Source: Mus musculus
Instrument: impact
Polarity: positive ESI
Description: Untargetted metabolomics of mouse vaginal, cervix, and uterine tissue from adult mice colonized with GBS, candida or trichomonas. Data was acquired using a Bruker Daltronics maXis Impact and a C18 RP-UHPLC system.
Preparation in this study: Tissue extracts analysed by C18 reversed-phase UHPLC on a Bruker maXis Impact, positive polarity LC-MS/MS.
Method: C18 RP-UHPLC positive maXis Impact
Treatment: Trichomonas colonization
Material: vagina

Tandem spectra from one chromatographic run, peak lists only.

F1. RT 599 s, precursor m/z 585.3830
#Mass,norm. int.
158.9637,145
585.3799,1000

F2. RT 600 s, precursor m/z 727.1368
#Mass,norm. int.
164.0059,55
184.0721,295
185.0763,59
226.9498,87
299.2539,76
337.2687,202
339.2830,98
388.8457,57
685.4185,140
686.4238,97
723.5458,289
724.5440,70
727.1411,1000

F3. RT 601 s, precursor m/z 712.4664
#Mass,norm. int.
226.9504,57
311.2907,342
312.2947,154
325.3055,51
337.2670,57
528.4641,97
529.4673,57
573.4747,479
574.4844,111
575.4785,88
647.4100,63
648.4178,63
652.4542,170
710.6488,81
712.4698,1000

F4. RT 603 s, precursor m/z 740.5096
#Mass,norm. int.
95.0830,37
109.1003,38
121.1014,37
146.9778,38
147.1134,37
164.0049,81
184.0713,165
226.9467,41
263.2341,94
306.2784,56
337.2708,99
558.4778,263
559.4755,87
599.4937,1000
600.4952,454
601.4992,74
603.5182,72
682.4640,350
683.4674,96
697.4676,50
736.8051,69
737.4888,35

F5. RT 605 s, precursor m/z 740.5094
#Mass,norm. int.
95.0827,45
146.9818,58
164.0040,68
184.0716,260
226.9453,44
263.2329,114
265.9583,62
306.2728,73
337.2668,69
558.4736,270
559.4811,147
599.4932,1000
600.4962,521
601.5016,141
603.5202,92
682.4683,448
683.1329,44
683.4725,131
684.4756,48
697.4695,51
736.8016,69
737.4904,55

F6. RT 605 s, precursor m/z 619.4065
#Mass,norm. int.
125.9882,49
216.9187,31
226.9529,39
289.9389,58
309.9465,54
329.9501,31
331.9496,96
351.9592,48
353.9496,70
371.9637,38
373.9503,34
393.9630,143
413.9681,70
415.9661,97
455.9812,172
457.9726,46
475.9879,153
477.9814,294
539.9967,844
540.9916,86
558.0057,245
619.4064,1000

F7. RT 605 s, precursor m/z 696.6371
#Mass,norm. int.
226.9478,54
309.2685,27
311.2889,1000
312.2937,233
313.2952,28
693.1236,24
693.4471,31
694.6243,26
696.6360,298

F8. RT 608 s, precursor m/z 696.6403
#Mass,norm. int.
226.9480,22
283.2632,24
311.2903,1000
312.2935,229
313.2945,24
693.4548,34
696.6375,242

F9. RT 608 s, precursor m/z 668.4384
#Mass,norm. int.
158.9617,94
226.9476,190
283.2604,177
284.2625,68
311.2911,228
665.4333,39
666.1854,63
668.4381,1000

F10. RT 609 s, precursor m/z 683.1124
#Mass,norm. int.
226.9476,55
283.2596,158
297.2750,430
298.2738,47
311.2890,629
312.2917,192
398.3648,33
402.8076,31
495.2564,32
551.3235,38
680.4560,38
683.1158,1000

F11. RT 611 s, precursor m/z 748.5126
#Mass,norm. int.
81.0681,67
109.1001,59
119.0840,69
131.0858,62
184.0703,320
201.1624,63
203.1743,109
330.2749,115
361.2675,1000
362.2712,241
388.2533,176
389.2557,63
604.5217,80
605.5327,139
606.5477,89
607.4955,83
744.8409,120
745.1697,165
745.5058,126
746.1568,465
746.4902,712
746.8206,359

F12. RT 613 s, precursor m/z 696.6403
#Mass,norm. int.
146.9792,24
311.2898,1000
312.2932,226
693.6862,22
694.6270,23
696.6377,304

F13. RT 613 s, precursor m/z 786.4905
#Mass,norm. int.
120.9639,190
145.9996,81
146.9804,93
164.0067,420
184.0712,1000
185.0714,55
623.4893,171
645.4140,70
645.4765,628
646.4768,213
647.4736,62
663.4902,68
724.4910,58
743.4495,355
744.4514,162
761.1765,110
761.4924,61
783.5567,111
784.4747,100
784.5570,82
784.8184,56
786.4915,516

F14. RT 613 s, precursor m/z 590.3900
#Mass,norm. int.
142.9365,119
158.9605,50
184.8882,42
226.9452,43
252.8698,50
587.5402,543
588.5406,219
590.3914,1000

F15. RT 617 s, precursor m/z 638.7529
#Mass,norm. int.
226.9472,83
255.2277,254
283.2585,600
284.2597,125
311.2901,300
312.2914,40
635.4339,35
638.7537,1000

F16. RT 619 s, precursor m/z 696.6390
#Mass,norm. int.
158.9607,22
226.9472,45
311.2899,1000
312.2942,235
693.4527,28
694.4645,27
696.6384,251

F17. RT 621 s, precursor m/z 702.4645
#Mass,norm. int.
146.9797,43
158.9634,177
184.0722,296
226.9497,472
265.9575,55
294.9366,66
311.2900,61
312.2891,49
536.3223,54
561.4845,79
698.9785,321
699.4071,141
699.4830,237
699.9905,98
700.3988,83
700.4918,65
702.4606,1000

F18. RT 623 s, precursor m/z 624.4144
#Mass,norm. int.
475.9886,26
477.9799,56
539.9949,105
558.0068,37
622.0186,1000
624.4152,75

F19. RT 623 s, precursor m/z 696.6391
#Mass,norm. int.
158.9616,27
226.9484,53
311.2906,1000
312.2919,230
672.7742,47
673.1182,30
673.4434,27
696.6406,246

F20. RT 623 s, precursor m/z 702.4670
#Mass,norm. int.
90.9754,115
129.9827,47
158.9634,138
184.0707,315
226.9478,772
265.9592,71
294.9377,89
312.2903,66
313.2885,53
362.9188,53
430.9080,100
536.3291,71
698.9871,137
699.4014,446
699.4927,132
699.6547,53
699.9745,65
700.4089,233
702.4630,1000

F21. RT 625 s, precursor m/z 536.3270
#Mass,norm. int.
129.9853,133
158.9653,44
169.9855,73
262.2531,75
265.9545,48
282.2758,30
536.3259,1000

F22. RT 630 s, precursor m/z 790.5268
#Mass,norm. int.
184.0722,488
265.2555,63
354.2690,52
646.4725,58
649.5115,1000
650.5124,490
651.5198,118
787.5938,53
788.6069,60

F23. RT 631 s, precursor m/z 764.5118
#Mass,norm. int.
95.0845,36
109.1016,47
120.9639,34
145.1008,33
159.1140,39
161.1328,35
184.0721,381
185.0752,58
239.2353,38
313.2696,69
354.2750,56
385.2668,58
623.4946,1000
624.4969,467
625.5018,191
626.5133,52
627.5231,32
762.4871,44
764.5145,36

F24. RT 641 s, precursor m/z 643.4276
#Mass,norm. int.
129.9870,167
158.9617,139
164.9197,90
226.9482,156
255.2292,213
283.2612,461
284.2618,101
311.2945,177
312.2919,97
640.5762,204
641.5777,114
643.4261,1000

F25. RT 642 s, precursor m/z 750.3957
#Mass,norm. int.
184.0709,26
226.9484,29
361.2701,49
709.3703,1000
710.3728,512
711.3699,510
712.3687,167
713.3682,33

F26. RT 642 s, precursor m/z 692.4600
#Mass,norm. int.
158.9619,200
184.0666,59
200.9495,50
216.9181,192
218.9169,53
226.9484,339
311.2907,891
312.2919,94
352.8914,64
692.4598,1000

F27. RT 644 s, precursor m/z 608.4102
#Mass,norm. int.
90.9732,50
129.9855,154
158.9618,147
197.9747,75
200.9493,77
226.9490,181
265.9615,135
539.4221,44
605.4216,46
608.4117,1000

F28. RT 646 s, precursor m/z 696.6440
#Mass,norm. int.
216.9200,27
226.9485,65
311.2921,1000
312.2948,238
313.2946,47
677.4553,27
693.1187,22
693.4309,23
696.6389,281

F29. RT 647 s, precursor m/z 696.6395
#Mass,norm. int.
158.9613,23
216.9208,32
226.9486,96
311.2906,1000
312.2942,188
645.3550,52
677.4501,24
677.7747,22
692.8021,21
693.1252,22
693.4608,27
696.6394,277

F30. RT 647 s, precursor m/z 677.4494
#Mass,norm. int.
129.9886,108
158.9616,101
197.9733,71
200.9503,106
226.9472,231
265.9591,223
297.2744,118
311.2947,153
677.4529,1000

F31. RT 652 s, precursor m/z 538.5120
#Mass,norm. int.
90.9748,36
129.9871,150
158.9638,50
197.9730,51
226.9465,42
252.2652,112
253.2701,39
256.2588,26
264.2668,1000
265.2697,184
265.9587,67
266.2742,29
282.2775,134
283.2805,39
520.5009,33
536.3250,104

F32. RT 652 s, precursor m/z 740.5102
#Mass,norm. int.
119.0859,48
129.9863,83
184.0686,40
200.9484,41
203.1768,42
226.9485,247
239.2372,80
265.9622,268
313.2705,283
314.2744,55
330.2771,81
361.2715,63
599.4957,1000
600.4974,410
601.5099,82
737.4929,53

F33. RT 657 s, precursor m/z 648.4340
#Mass,norm. int.
158.9617,39
226.9485,136
243.9378,29
347.1743,35
648.4371,1000

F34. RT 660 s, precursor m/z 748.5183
#Mass,norm. int.
81.0684,61
109.1002,50
121.1013,59
147.1152,72
184.0713,47
226.9472,74
266.2772,59
279.2665,169
361.2699,66
364.2544,186
385.2702,858
386.2710,205
387.2785,50
438.2936,48
605.5349,57
607.5083,61
608.5029,59
709.3707,1000
710.3744,441
711.3695,370
712.3781,105
746.4977,93

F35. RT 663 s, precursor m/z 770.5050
#Mass,norm. int.
90.9747,59
120.9645,95
135.1139,49
145.9954,50
158.9620,280
164.0070,113
184.0719,57
226.9490,1000
228.9497,58
265.9600,76
279.2626,84
294.9326,77
339.2842,50
362.9224,165
430.9113,136
626.5137,186
627.5199,58
629.4742,107
630.4833,90
727.4578,346
728.4581,166
770.4994,334

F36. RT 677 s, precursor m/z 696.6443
#Mass,norm. int.
90.9763,21
158.9662,59
216.9190,23
218.9191,25
226.9490,131
311.2923,1000
312.2950,253
696.6431,329

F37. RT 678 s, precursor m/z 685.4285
#Mass,norm. int.
158.9624,6
226.9546,10
297.2766,8
311.2932,16
682.1293,9
682.4604,17
682.7960,6
685.4292,1000

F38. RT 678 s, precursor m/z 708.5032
#Mass,norm. int.
90.9757,49
129.9868,83
226.9483,135
265.9606,183
439.1985,89
495.1916,45
495.2596,721
496.2624,185
497.2767,44
551.3233,724
552.3268,255
553.3268,50
607.3850,1000
608.3899,322
663.3383,55
663.4478,836
664.4515,446
665.4523,88

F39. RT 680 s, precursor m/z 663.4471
#Mass,norm. int.
158.9646,42
226.9501,39
363.1707,25
383.1385,57
439.1984,279
440.2069,67
495.2615,1000
496.2636,297
497.2680,51
551.3217,669
552.3277,299
553.3303,65
607.3862,457
608.3868,209
609.3970,38
663.4484,193

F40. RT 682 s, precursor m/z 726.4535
#Mass,norm. int.
685.4303,1000
686.4321,480
687.4377,121

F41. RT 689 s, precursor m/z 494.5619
#Mass,norm. int.
90.9759,286
158.9634,395
226.9503,227
494.5629,1000

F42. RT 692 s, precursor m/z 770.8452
#Mass,norm. int.
90.9777,26
120.9637,35
158.9641,200
164.0068,36
203.1793,27
226.9496,1000
227.9559,34
265.9616,78
294.9364,92
339.2916,28
340.2935,22
362.9249,260
363.9319,25
385.2767,31
390.2750,27
430.9099,176
487.2211,23
627.5283,23
727.4604,78
728.4719,31
750.1781,29
768.5046,34

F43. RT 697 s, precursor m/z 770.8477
#Mass,norm. int.
90.9756,80
129.9891,30
158.9622,172
164.0076,58
226.9508,1000
227.9544,47
228.9540,26
265.9600,59
294.9377,93
362.9244,193
385.2680,30
430.9109,139
498.9019,21
626.5198,26
727.4662,49

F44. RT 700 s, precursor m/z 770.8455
#Mass,norm. int.
90.9770,32
129.9863,34
158.9640,158
164.0083,69
226.9509,1000
227.9516,49
265.9643,98
294.9387,83
362.9251,299
385.2715,41
430.9101,165
626.5168,32
627.5425,29
727.4658,69
750.5166,26
768.5318,29

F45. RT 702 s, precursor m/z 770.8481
#Mass,norm. int.
90.9756,39
129.9891,22
158.9635,174
226.9506,1000
227.9517,38
228.9563,35
265.9588,30
294.9379,62
362.9236,243
385.2761,24
430.9122,128
626.5175,23
727.4627,31
750.1622,21

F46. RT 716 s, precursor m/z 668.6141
#Mass,norm. int.
90.9759,50
129.9849,65
158.9643,426
197.9758,55
226.9511,607
265.9627,122
283.2618,1000
284.2675,192
311.2942,854
312.2984,165
668.6194,322

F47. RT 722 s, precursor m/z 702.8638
#Mass,norm. int.
90.9771,114
158.9651,203
226.9058,24
226.9525,1000
227.9563,44
265.9623,29
294.9415,37
313.2983,23
339.2915,26
340.2929,21
362.9234,144
430.9138,65
699.9664,20
